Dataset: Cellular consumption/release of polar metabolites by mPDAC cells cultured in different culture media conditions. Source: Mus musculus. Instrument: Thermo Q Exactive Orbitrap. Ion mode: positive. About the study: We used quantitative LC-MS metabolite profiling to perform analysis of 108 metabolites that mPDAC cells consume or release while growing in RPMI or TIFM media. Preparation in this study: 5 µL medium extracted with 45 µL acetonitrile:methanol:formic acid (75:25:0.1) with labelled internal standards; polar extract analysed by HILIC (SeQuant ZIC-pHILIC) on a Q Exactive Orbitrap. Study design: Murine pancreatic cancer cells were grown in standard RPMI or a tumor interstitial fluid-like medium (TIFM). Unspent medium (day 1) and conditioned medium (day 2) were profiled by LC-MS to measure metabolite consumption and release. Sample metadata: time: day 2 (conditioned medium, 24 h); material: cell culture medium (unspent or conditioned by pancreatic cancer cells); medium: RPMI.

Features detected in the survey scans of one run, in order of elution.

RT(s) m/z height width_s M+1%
159 147.064 6.8e4 7 -
159 164.067 5.2e4 30 -
160 227.176 3.1e5 18 -
160 251.090 7.4e4 16 -
160 89.079 6.3e4 27 -
160 187.108 4.8e4 28 -
160 172.110 4.6e4 24 -
161 152.111 5.4e5 18 -
161 154.045 9.8e4 46 -
161 160.076 6.0e4 12 -
161 840.696 5.4e4 55 -
161 134.072 5.3e4 11 -
161 361.366 4.3e4 45 -
162 269.100 1.3e5 19 -
162 400.888 8.8e4 42 -
162 162.113 6.9e4 21 -
162 252.145 5.8e4 15 -
162 139.051 5.6e4 41 -
164 333.335 2.6e5 76 -
164 138.092 1.2e5 19 -
164 208.064 7.8e4 12 -
164 184.097 6.5e4 25 -
164 139.018 6.3e4 45 -
164 164.092 4.9e4 47 -
165 185.081 1.4e5 31 -
165 172.097 1.3e5 34 -
165 144.102 4.4e4 32 -
166 136.043 1.7e5 45 -
166 214.253 8.7e4 29 -
166 173.081 7.2e4 18 -
166 130.061 4.5e4 33 -
168 113.071 2.7e5 54 -
168 180.125 1.4e5 13 -
168 202.108 1.2e5 22 -
168 82.048 5.0e4 48 -
168 169.098 4.9e4 30 -
170 148.118 9.3e4 40 -
170 310.238 5.9e4 34 -
170 221.101 5.4e4 11 -
170 176.092 4.7e4 45 -
171 137.091 1.2e5 27 -
171 294.207 1.0e5 33 -
171 218.103 7.7e4 18 -
172 413.108 9.5e4 15 -
172 168.066 4.6e4 16 -
173 308.131 5.5e5 17 -
173 141.079 3.9e5 16 -
173 311.130 3.2e5 16 -
173 310.132 1.4e5 15 -
173 152.071 8.5e4 19 -
173 104.074 6.2e4 7 -
173 212.105 5.8e4 10 -
174 150.055 2.3e5 16 -
176 182.082 1.8e5 19 -
177 208.155 1.4e5 17 -
177 143.155 9.9e4 39 -
177 104.067 5.9e4 40 -
177 220.150 4.7e4 13 -
178 146.110 7.4e4 33 -
178 171.066 6.5e4 19 -
179 136.097 5.0e4 21 -
181 104.074 5.8e4 15 -
181 212.106 4.8e4 10 -
183 149.102 2.0e5 22 -
184 196.070 1.5e5 21 -
187 175.109 1.0e5 22 -
187 322.911 7.1e4 42 -
187 675.685 5.2e4 28 -
188 472.442 7.4e4 16 -
188 638.338 4.9e4 18 -
188 360.181 4.4e4 44 -
191 174.088 7.2e4 55 -
191 420.426 4.7e4 18 -
194 630.619 5.9e4 25 -
198 700.627 2.4e5 34 46
200 520.510 1.5e5 29 33
201 842.712 5.7e4 25 -
202 408.369 5.9e4 30 -
202 238.200 5.6e4 24 -
202 245.195 4.6e4 24 -
202 146.093 4.3e4 34 -
204 135.103 4.6e4 7 -
205 259.191 6.2e4 55 -
205 496.422 5.2e4 46 -
206 368.426 7.5e4 23 -
207 212.165 7.2e4 10 -
207 220.134 6.5e4 30 -
207 242.159 6.1e4 53 -
208 92.062 1.8e5 8 -
208 267.146 9.2e4 8 -
208 147.077 6.9e4 30 -
208 352.322 6.1e4 52 -
210 284.332 2.9e5 62 -
210 218.139 2.5e5 8 -
210 262.144 2.2e5 13 -
210 302.197 2.1e5 10 -
210 201.113 1.7e5 8 -
210 212.129 9.9e4 4 -
211 127.087 5.6e5 8 -
211 180.125 3.7e5 8 -
